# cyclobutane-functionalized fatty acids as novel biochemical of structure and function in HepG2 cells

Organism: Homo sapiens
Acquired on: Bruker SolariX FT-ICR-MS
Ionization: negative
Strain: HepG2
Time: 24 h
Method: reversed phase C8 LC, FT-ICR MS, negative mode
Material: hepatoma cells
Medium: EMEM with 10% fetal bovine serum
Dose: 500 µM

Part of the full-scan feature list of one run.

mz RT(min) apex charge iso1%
827.086 0.12 6.4e4 - -
671.067 0.19 9.7e4 - -
671.068 1.36 7.5e4 - -
671.067 2.62 9.6e4 - -
827.082 2.68 8.2e4 - -
827.082 3.08 8.2e4 - -
671.067 3.18 9.0e4 - -
827.080 4.02 1.0e5 - -
671.067 4.24 7.8e4 - -
671.068 4.56 9.0e4 - -
827.086 4.71 9.0e4 - -
671.068 5.11 7.5e4 - -
671.067 5.87 8.4e4 - -
827.082 6.29 1.0e5 - -
671.067 6.29 9.6e4 - -
827.084 6.79 8.9e4 - -
827.083 7.22 9.0e4 - -
651.338 7.30 6.2e4 - -
671.067 7.42 1.0e5 - -
827.082 7.69 9.9e4 - -
671.067 7.79 9.5e4 - -
649.927 8.73 6.3e4 - -
827.083 8.94 1.4e5 - -
827.085 9.17 8.3e4 - -
650.460 9.24 7.7e4 - -
650.214 10.00 7.9e4 - -
671.068 10.15 1.3e5 - -
459.196 10.75 7.9e4 - -
650.297 10.90 7.5e4 - -
827.082 10.96 8.8e4 - -
827.082 11.10 7.8e4 - -
827.081 11.35 9.1e4 - -
671.067 11.41 1.1e5 - -
827.082 11.78 1.3e5 - -
671.067 12.08 1.1e5 - -
827.083 12.17 8.6e4 - -
421.150 12.63 1.4e5 - -
475.203 12.65 7.7e4 - -
827.081 13.01 8.1e4 - -
650.192 13.01 6.4e4 - -
802.538 13.04 8.1e4 - -
671.068 13.11 8.7e4 - -
776.525 13.26 1.3e5 - -
671.068 13.38 9.1e4 - -
827.082 13.41 1.1e5 - -
981.097 13.47 1.0e5 - -
777.528 13.52 8.5e4 - -
671.068 13.64 1.0e5 - -
802.538 13.77 1.2e5 - -
828.554 13.82 1.1e5 - -
803.541 13.98 7.9e4 - -
671.067 14.07 1.2e5 - -
802.540 14.12 1.3e5 - -
807.576 14.13 8.8e4 - -
827.083 14.27 1.1e5 - -
827.082 14.61 1.0e5 - -
792.519 14.87 8.5e4 - -
671.067 14.96 1.2e5 - -
279.162 14.99 9.2e4 - -
777.529 15.19 1.1e5 - -
827.085 15.24 7.2e4 - -
311.166 15.37 1.1e5 - -
827.082 15.42 9.7e4 - -
671.067 15.49 9.5e4 - -
792.520 15.51 8.3e4 - -
827.081 15.64 1.1e5 - -
341.266 15.67 8.1e4 - -
522.311 15.69 1.0e5 - -
671.067 15.72 1.0e5 - -
854.567 15.84 1.0e5 - -
792.520 15.93 1.1e5 - -
411.237 15.96 1.1e5 - -
387.229 16.03 1.2e5 - -
803.543 16.05 1.3e5 - -
404.260 16.05 6.1e4 - -
501.274 16.17 8.4e4 - -
855.570 16.20 1.2e5 - -
792.519 16.21 1.4e5 - -
749.564 16.21 1.3e5 - -
671.068 16.26 1.4e5 - -
297.241 16.27 1.1e5 - -
827.082 16.27 9.2e4 - -
747.548 16.30 1.0e5 - -
1030.713 16.33 9.0e4 - -
641.436 16.51 1.1e5 - -
671.068 16.54 1.2e5 - -
385.234 16.56 1.1e5 - -
804.558 16.62 6.4e4 - -
827.081 16.63 1.2e5 - -
333.217 16.63 1.0e5 - -
396.211 16.63 8.9e4 - -
751.514 16.77 7.4e4 - -
749.564 16.80 9.2e4 - -
512.291 16.83 1.2e5 - -
445.311 16.91 9.6e4 - -
513.295 16.93 5.9e4 - -
792.521 17.03 8.9e4 - -
750.511 17.08 1.3e5 - -
339.197 17.12 7.8e4 - -
671.068 17.15 1.3e5 - -
827.081 17.20 1.2e5 - -
808.578 17.21 9.2e4 - -
749.564 17.27 1.1e5 - -
827.082 17.41 9.3e4 - -
833.588 17.42 1.0e5 - -
502.286 17.45 1.4e5 - -
323.256 17.45 6.4e4 - -
749.563 17.53 1.3e5 - -
790.541 17.53 1.0e5 - -
150.763 17.53 1.0e5 - -
804.556 17.56 1.0e5 - -
750.512 17.62 1.1e5 - -
827.083 17.62 1.0e5 - -
369.297 17.63 8.3e4 - -
981.098 17.63 8.2e4 - -
790.540 17.65 1.2e5 - -
323.256 17.66 7.2e4 - -
326.275 17.83 1.2e5 - -
957.565 17.93 1.1e5 - -
749.564 17.93 9.4e4 - -
159.435 17.95 9.7e4 - -
397.180 18.08 6.2e4 - -
747.548 18.14 8.7e4 - -
489.294 18.26 7.2e4 - -
808.577 18.36 1.1e5 - -
816.554 18.44 1.2e5 - -
747.547 18.50 1.0e5 - -
749.564 18.51 1.4e5 - -
855.571 18.51 1.3e5 - -
671.067 18.53 1.2e5 - -
650.379 18.57 7.2e4 - -
858.598 18.59 9.3e4 - -
791.544 18.59 9.2e4 - -
375.271 18.62 1.3e5 - -
396.294 18.65 9.4e4 - -
379.260 18.72 1.2e5 - -
425.264 18.72 1.1e5 - -
671.068 18.81 9.9e4 - -
827.082 18.89 1.1e5 - -
401.286 18.92 1.2e5 - -
747.548 18.93 8.7e4 - -
918.616 18.96 8.3e4 - -
457.290 18.98 9.3e4 - -
303.230 19.04 1.1e5 - -
651.150 19.10 5.8e4 - -
671.068 19.11 1.1e5 - -
540.312 19.16 1.1e5 - -
764.526 19.26 9.4e4 - -
858.598 19.28 1.0e5 - -
180.115 19.29 1.1e5 - -
975.611 19.32 1.1e5 - -
480.291 19.34 1.0e5 - -
542.328 19.34 1.0e5 - -
160.107 19.37 1.2e5 - -
747.549 19.37 9.9e4 - -
268.874 19.40 8.2e4 - -
749.563 19.43 9.8e4 - -
671.067 19.47 9.1e4 - -
397.270 19.58 8.9e4 - -
858.600 19.59 1.0e5 - -
806.552 19.62 1.1e5 - -
557.484 19.64 1.4e5 - -
465.295 19.64 1.2e5 - -
764.526 19.70 9.4e4 - -
858.599 19.74 9.6e4 - -
511.465 19.77 1.3e5 - -
749.564 19.90 1.0e5 - -
809.579 19.96 6.2e4 - -
671.068 19.98 1.3e5 - -
750.513 19.99 1.1e5 - -
806.591 20.01 1.2e5 - -
563.495 20.04 1.1e5 - -
282.250 20.05 1.4e5 - -
834.589 20.11 7.6e4 - -
793.523 20.13 1.4e5 - -
817.559 20.31 1.4e5 - -
750.511 20.34 9.4e4 - -
827.082 20.37 1.2e5 - -
720.465 20.37 9.8e4 - -
403.302 20.40 1.3e5 - -
671.067 20.41 1.0e5 - -
859.603 20.47 9.8e4 - -
818.534 20.47 9.1e4 - -
764.526 20.52 1.0e5 - -
775.578 20.55 8.6e4 - -
806.591 20.70 1.3e5 - -
764.526 20.70 8.6e4 - -
777.529 20.71 9.2e4 - -
804.575 20.83 9.5e4 - -
818.534 20.85 8.5e4 - -
671.067 20.88 9.0e4 - -
806.591 20.89 1.0e5 - -
777.529 20.89 8.4e4 - -
804.536 20.92 1.2e5 - -
821.552 21.08 1.1e5 - -
817.558 21.10 9.0e4 - -
793.524 21.11 1.2e5 - -
827.083 21.16 1.2e5 - -
818.534 21.19 1.0e5 - -
1042.806 21.23 1.1e5 - -
832.569 21.25 1.1e5 - -
268.874 21.35 8.9e4 - -
803.543 21.35 7.0e4 - -
276.875 21.35 6.2e4 - -
858.599 21.40 1.4e5 - -
309.277 21.41 8.1e4 - -
268.203 21.43 1.3e5 3 70
818.533 21.43 9.1e4 - -
809.582 21.47 7.8e4 - -
791.543 21.50 1.0e5 - -
882.538 21.52 1.3e5 - -
821.553 21.52 1.3e5 - -
832.568 21.52 1.2e5 - -
855.572 21.52 1.1e5 - -
779.545 21.58 1.2e5 - -
883.542 21.61 9.2e4 - -
805.578 21.62 8.3e4 - -
981.099 21.83 1.2e5 - -
148.641 21.83 9.0e4 - -
655.590 21.91 1.1e5 - -
671.068 21.94 1.1e5 - -
847.566 22.05 1.2e5 - -
776.525 22.05 1.1e5 - -
821.553 22.16 1.4e5 - -
874.556 22.16 9.8e4 - -
830.548 22.19 1.1e5 - -
268.874 22.19 6.7e4 - -
798.508 22.20 1.3e5 - -
298.281 22.23 1.1e5 - -
790.541 22.29 1.1e5 - -
981.098 22.29 9.7e4 - -
854.568 22.31 1.0e5 - -
805.579 22.31 9.9e4 - -
798.508 22.37 1.0e5 - -
268.537 22.37 8.2e4 - -
841.475 22.38 1.3e5 - -
807.556 22.38 9.4e4 - -
913.496 22.40 8.9e4 - -
830.590 22.43 1.2e5 - -
276.875 22.44 8.0e4 - -
720.521 22.47 1.3e5 - -
268.874 22.47 6.0e4 - -
858.599 22.50 1.1e5 - -
805.539 22.52 1.2e5 - -
748.495 22.53 1.1e5 - -
821.554 22.56 1.1e5 - -
830.590 22.56 1.1e5 - -
820.512 22.58 1.4e5 - -
806.591 22.58 9.6e4 - -
827.083 22.59 1.4e5 - -
905.549 22.61 1.3e5 - -
872.539 22.61 8.8e4 - -
745.532 22.64 1.4e5 - -
712.417 22.68 1.0e5 - -
838.478 22.73 1.4e5 - -
877.519 22.74 1.1e5 - -
832.527 22.76 9.7e4 - -
829.558 22.82 9.5e4 - -
929.547 23.00 1.4e5 - -
904.537 23.01 8.6e4 - -
793.481 23.03 9.9e4 - -
827.083 23.15 1.3e5 - -
671.067 23.16 1.0e5 - -
635.418 23.18 7.5e4 - -
808.528 23.19 1.1e5 - -
833.530 23.21 7.5e4 - -
908.569 23.24 1.0e5 - -
850.536 23.24 8.2e4 - -
805.539 23.30 1.1e5 - -
297.278 23.30 1.0e5 - -
830.548 23.33 1.1e5 - -
833.589 23.36 1.4e5 - -
802.504 23.36 1.4e5 - -
804.586 23.37 1.0e5 - -
828.518 23.37 9.8e4 - -
857.588 23.39 8.2e4 - -
800.526 23.42 8.9e4 - -
756.500 23.43 1.4e5 - -
818.490 23.46 1.4e5 - -
879.535 23.48 9.4e4 - -
745.485 23.49 1.3e5 - -
882.538 23.52 8.9e4 - -
850.537 23.55 1.2e5 - -
830.590 23.55 1.1e5 - -
831.534 23.55 8.8e4 - -
805.539 23.61 1.1e5 - -
365.339 23.67 7.5e4 - -
285.851 23.68 8.9e4 - -
771.499 23.71 9.6e4 - -
858.601 23.71 7.8e4 - -
294.858 23.73 8.3e4 - -
840.494 23.74 1.1e5 - -
808.484 23.74 1.1e5 - -
906.553 23.76 1.2e5 - -
821.512 23.77 6.5e4 - -
797.491 23.82 1.2e5 - -
804.586 23.82 9.3e4 - -
835.502 23.86 9.9e4 - -
732.502 23.91 1.2e5 - -
734.461 23.91 1.1e5 - -
933.577 23.92 1.0e5 - -
268.874 23.92 7.4e4 - -
847.567 23.94 9.2e4 - -
699.526 23.95 8.9e4 - -
719.471 23.97 1.3e5 - -
276.875 23.97 7.7e4 - -
784.530 23.98 1.4e5 - -
805.539 23.98 1.3e5 - -
750.502 24.00 8.9e4 - -
720.473 24.03 7.1e4 - -
718.495 24.09 9.9e4 - -
984.561 24.10 1.4e5 - -
805.579 24.10 1.2e5 - -
832.591 24.15 1.3e5 - -
788.552 24.16 9.5e4 - -
711.464 24.19 1.1e5 - -
650.975 24.19 6.9e4 - -
827.541 24.25 6.0e4 - -
554.469 24.30 1.1e5 - -
286.523 24.30 1.1e5 - -
297.277 24.30 6.9e4 - -
245.506 24.31 8.4e4 - -
876.551 24.33 1.1e5 - -
580.484 24.34 1.3e5 - -
872.578 24.37 1.4e5 - -
684.535 24.37 1.3e5 - -
660.447 24.43 1.3e5 - -
836.494 24.43 8.4e4 - -
177.120 24.43 7.8e4 - -
953.508 24.46 1.3e5 - -
442.768 24.46 8.9e4 - -
278.523 24.46 8.4e4 - -
804.586 24.48 8.4e4 - -
808.578 24.51 9.4e4 - -
808.493 24.52 1.4e5 - -
430.785 24.52 6.5e4 - -
900.544 24.54 1.4e5 - -
776.527 24.54 8.1e4 - -
899.539 24.55 1.3e5 - -
682.520 24.55 1.1e5 - -
297.277 24.57 5.6e4 - -
253.526 24.58 5.0e4 - -
876.551 24.60 1.4e5 - -
805.579 24.61 8.9e4 - -
832.574 24.63 1.4e5 - -
805.539 24.64 1.1e5 - -
724.477 24.66 8.8e4 - -
837.516 24.72 1.1e5 - -
659.452 24.73 1.2e5 - -
747.474 24.73 1.1e5 - -
262.199 24.76 1.1e5 - -
765.498 24.77 7.6e4 - -
278.188 24.80 1.2e5 3 48
651.701 24.80 5.7e4 - -
646.440 24.85 9.8e4 - -
1038.605 24.86 1.3e5 - -
619.423 24.86 9.3e4 - -
751.493 24.92 9.1e4 - -
747.548 24.94 1.1e5 - -
788.474 24.94 1.1e5 - -
711.505 24.97 1.3e5 - -
996.596 25.03 1.0e5 - -
177.523 25.04 8.7e4 - -
443.776 25.06 1.1e5 - -
671.451 25.06 8.2e4 - -
734.537 25.09 1.0e5 - -
194.176 25.09 7.1e4 - -
808.577 25.12 1.1e5 - -
734.354 25.12 1.1e5 - -
776.503 25.12 1.1e5 - -
810.488 25.12 9.9e4 - -
282.879 25.13 6.5e4 - -
661.491 25.19 1.3e5 - -
806.474 25.19 1.2e5 - -
369.250 25.21 1.0e5 - -
1499.012 25.21 1.0e5 - -
777.507 25.21 8.5e4 - -
885.524 25.21 7.9e4 - -
848.557 25.22 1.2e5 - -
789.563 25.22 9.7e4 - -
147.709 25.22 7.6e4 - -
287.867 25.24 1.1e5 - -
739.529 25.27 1.1e5 - -
382.257 25.28 1.2e5 - -
876.600 25.28 1.1e5 - -
760.524 25.28 8.0e4 - -
585.463 25.30 1.4e5 - -
1525.973 25.30 1.4e5 1 107
253.514 25.30 1.0e5 - -
584.516 25.30 1.0e5 - -
152.912 25.31 1.0e5 - -
1655.034 25.33 1.4e5 - -
862.537 25.34 1.4e5 - -
934.621 25.34 1.1e5 - -
671.068 25.34 9.5e4 - -
1527.973 25.34 9.2e4 - -
746.495 25.36 1.3e5 - -
561.480 25.36 1.1e5 - -
581.516 25.37 9.2e4 - -
772.508 25.39 8.4e4 - -
